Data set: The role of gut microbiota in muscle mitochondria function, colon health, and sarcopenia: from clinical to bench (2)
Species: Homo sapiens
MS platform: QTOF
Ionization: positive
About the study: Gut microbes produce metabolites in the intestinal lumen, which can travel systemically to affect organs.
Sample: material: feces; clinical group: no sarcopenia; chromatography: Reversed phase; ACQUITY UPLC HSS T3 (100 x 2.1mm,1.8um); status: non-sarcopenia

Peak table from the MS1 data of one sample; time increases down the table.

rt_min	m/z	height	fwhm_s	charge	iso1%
3.53	283.114	4.9e2	26	-	-
3.53	121.102	4.8e2	6	-	-
3.54	323.146	4.3e2	40	-	-
3.54	149.096	3.3e2	3	-	-
3.54	311.145	3.2e2	8	-	-
3.55	181.086	2.6e2	3	-	-
3.56	253.145	7.5e2	5	-	-
3.56	107.049	4.1e2	20	-	-
3.56	259.939	2.9e2	3	-	-
3.57	195.101	3.7e2	28	-	-
3.57	165.130	3.1e2	7	-	-
3.57	293.136	2.6e2	4	-	-
3.57	130.109	2.5e2	6	-	-
3.58	171.101	3.3e2	10	-	-
3.59	136.922	3.9e2	8	-	-
3.59	109.101	3.5e2	2	-	-
3.59	77.039	3.3e2	7	-	-
3.59	232.003	2.7e2	3	-	-
3.60	241.105	7.7e2	13	-	-
3.60	269.174	4.2e2	3	-	-
3.60	79.055	6.2e2	39	-	-
3.60	253.105	5.8e2	21	-	-
3.60	257.137	3.5e2	5	-	-
3.60	236.150	3.4e2	7	-	-
3.60	74.932	2.7e2	6	-	-
3.61	453.343	7.7e2	3	-	-
3.61	95.049	7.0e2	43	-	-
3.61	295.115	3.0e2	8	-	-
3.62	475.325	4.7e2	2	-	-
3.62	53.020	4.0e2	3	-	-
3.62	85.029	3.5e2	8	-	-
3.63	453.286	2.9e2	2	-	-
3.64	323.110	9.0e2	2	-	-
3.64	298.128	8.5e2	3	-	-
3.65	109.065	7.0e2	41	-	-
3.65	87.044	8.4e2	31	-	-
3.65	283.153	5.6e2	45	-	-
3.65	274.163	3.4e2	9	-	-
3.66	205.017	6.4e2	3	-	-
3.66	213.112	4.2e2	19	-	-
3.66	137.060	3.2e2	13	-	-
3.67	156.102	8.4e2	4	-	-
3.67	138.092	5.4e2	3	-	-
3.67	314.138	4.8e2	3	-	-
3.67	149.096	3.8e2	6	-	-
3.67	240.987	2.8e2	3	-	-
3.68	330.133	7.9e2	5	-	-
3.68	332.149	6.1e2	3	-	-
3.68	312.123	5.2e2	4	-	-
3.68	412.259	4.0e2	2	-	-
3.68	137.097	4.0e2	36	-	-
3.68	229.143	2.4e2	4	-	-
3.69	352.115	4.5e2	4	-	-
3.70	193.122	4.3e2	49	-	-
3.70	83.050	3.3e2	6	-	-
3.70	268.131	5.6e2	3	-	-
3.70	169.122	4.4e2	25	-	-
3.70	215.127	4.2e2	32	-	-
3.70	133.102	3.4e2	6	-	-
3.71	186.113	6.2e2	3	-	-
3.71	74.932	2.8e2	3	-	-
3.71	139.111	2.5e2	5	-	-
3.72	233.128	6.0e2	3	-	-
3.73	174.113	4.5e2	2	-	-
3.73	311.146	2.5e2	8	-	-
3.74	262.165	2.4e2	3	-	-
3.75	71.049	3.8e2	30	-	-
3.75	274.163	3.3e2	4	-	-
3.76	111.080	3.9e2	19	-	-
3.76	149.096	3.6e2	4	-	-
3.76	369.145	3.2e2	2	-	-
3.76	276.180	2.9e2	7	-	-
3.77	70.981	3.5e2	7	-	-
3.77	131.950	3.0e2	7	-	-
3.79	121.102	3.3e2	13	-	-
3.80	265.102	6.4e2	6	-	-
3.80	226.145	4.9e2	3	-	-
3.80	205.122	4.7e2	40	-	-
3.80	177.948	3.5e2	9	-	-
3.80	251.174	5.4e2	4	-	-
3.80	194.116	4.9e2	13	-	-
3.80	77.039	3.3e2	3	-	-
3.81	109.101	6.6e2	20	-	-
3.81	207.138	2.5e2	6	-	-
3.82	183.138	6.7e2	33	-	-
3.82	657.364	6.0e2	2	-	-
3.83	262.981	6.0e2	19	-	-
3.83	80.948	2.7e2	3	-	-
3.84	240.987	3.7e2	8	-	-
3.85	81.033	4.8e2	52	-	-
3.85	172.133	8.0e2	15	-	-
3.85	67.054	4.4e2	26	-	-
3.85	259.939	3.4e2	11	-	-
3.86	606.288	4.0e2	2	-	-
3.86	211.095	3.7e2	27	-	-
3.86	71.953	3.0e2	8	-	-
3.87	338.967	5.7e2	48	-	-
3.88	291.125	7.8e2	3	-	-
3.88	134.060	7.2e2	2	-	-
3.89	477.245	6.1e2	4	-	-
3.89	381.094	5.7e2	3	-	-
3.89	359.113	4.8e2	2	-	-
3.90	495.257	4.5e2	2	-	-
3.90	100.076	3.5e2	38	-	-
3.90	423.188	3.0e2	2	-	-
3.91	696.436	8.2e2	2	-	-
3.91	399.192	7.6e2	3	-	-
3.91	225.148	7.6e2	47	-	-
3.91	249.111	5.8e2	5	-	-
3.91	421.173	5.6e2	2	-	-
3.91	199.095	3.6e2	10	-	-
3.92	255.121	5.3e2	36	-	-
3.92	309.131	3.7e2	31	-	-
3.92	119.085	3.3e2	13	-	-
3.93	155.107	8.5e2	20	-	-
3.93	207.100	7.9e2	41	-	-
3.93	255.159	6.8e2	38	-	-
3.93	163.112	4.2e2	18	-	-
3.94	211.034	8.7e2	3	-	-
3.94	223.094	8.7e2	34	-	-
3.94	355.115	8.2e2	3	-	-
3.94	265.038	7.9e2	3	-	-
3.94	199.133	7.3e2	46	-	-
3.94	95.086	6.9e2	33	-	-
3.94	107.086	5.6e2	31	-	-
3.94	151.112	5.6e2	27	-	-
3.94	246.044	5.5e2	2	-	-
3.94	113.097	5.3e2	10	-	-
3.94	297.131	4.8e2	29	-	-
3.94	83.050	3.4e2	6	-	-
3.94	137.060	2.9e2	3	-	-
3.95	279.120	8.9e2	36	-	-
3.95	347.157	6.6e2	2	-	-
3.95	297.168	6.2e2	28	-	-
3.95	85.065	5.8e2	11	-	-
3.95	93.070	5.4e2	37	-	-
3.95	305.185	4.8e2	2	-	-
3.95	180.103	4.8e2	2	-	-
3.95	269.137	4.5e2	21	-	-
3.95	323.184	4.4e2	51	-	-
3.95	121.101	3.5e2	9	-	-
3.95	363.006	3.3e2	2	-	-
3.95	236.184	3.2e2	4	-	-
3.95	89.060	2.8e2	5	-	-
3.95	179.107	7.9e2	42	-	-
3.95	127.075	5.8e2	59	-	-
3.95	123.081	5.8e2	54	-	-
3.95	263.126	5.6e2	32	-	-
3.95	267.158	4.8e2	61	-	-
3.95	111.044	3.9e2	37	-	-
3.95	139.111	3.3e2	6	-	-
3.95	292.175	3.0e2	5	-	-
3.95	99.081	2.9e2	6	-	-
3.95	285.130	2.9e2	4	-	-
3.96	151.075	4.0e2	41	-	-
3.96	213.149	3.4e2	3	-	-
3.97	81.070	9.2e2	36	-	-
3.97	125.096	7.4e2	16	-	-
3.97	321.168	4.6e2	59	-	-
3.97	195.102	3.6e2	5	-	-
3.97	229.143	3.2e2	9	-	-
3.97	71.953	3.0e2	7	-	-
3.98	429.224	4.8e2	2	-	-
3.99	281.175	7.0e2	34	-	-
3.99	97.065	4.6e2	51	-	-
3.99	207.138	3.7e2	10	-	-
3.99	169.085	3.4e2	7	-	-
3.99	335.146	2.9e2	8	-	-
4.00	740.460	4.6e2	2	-	-
4.00	130.159	3.7e2	24	-	-
4.00	172.977	3.1e2	4	-	-
4.00	381.187	2.3e2	4	-	-
4.00	237.060	4.1e2	3	-	-
4.00	177.948	4.0e2	5	-	-
4.00	314.196	2.4e2	3	-	-
4.01	258.170	5.2e2	5	-	-
4.01	80.948	2.7e2	4	-	-
4.01	319.152	2.5e2	5	-	-
4.02	278.036	5.9e2	3	-	-
4.02	274.166	3.2e2	3	-	-
4.02	300.123	3.1e2	2	-	-
4.02	211.096	2.4e2	7	-	-
4.03	113.060	7.9e2	52	-	-
4.03	273.167	7.9e2	5	-	-
4.03	288.180	3.6e2	7	-	-
4.03	130.108	3.0e2	10	-	-
4.04	334.165	5.9e2	2	-	-
4.04	360.235	4.0e2	3	-	-
4.04	378.154	9.1e2	6	-	-
4.04	195.064	3.7e2	3	-	-
4.06	340.117	8.1e2	3	-	-
4.06	208.060	6.4e2	5	-	-
4.06	398.122	5.7e2	2	-	-
4.06	91.055	5.4e2	19	-	-
4.06	383.109	5.2e2	4	-	-
4.06	77.039	4.8e2	14	-	-
4.06	364.115	3.4e2	2	-	-
4.07	244.028	9.3e2	4	-	-
4.07	400.137	8.7e2	3	-	-
4.07	361.119	5.8e2	2	-	-
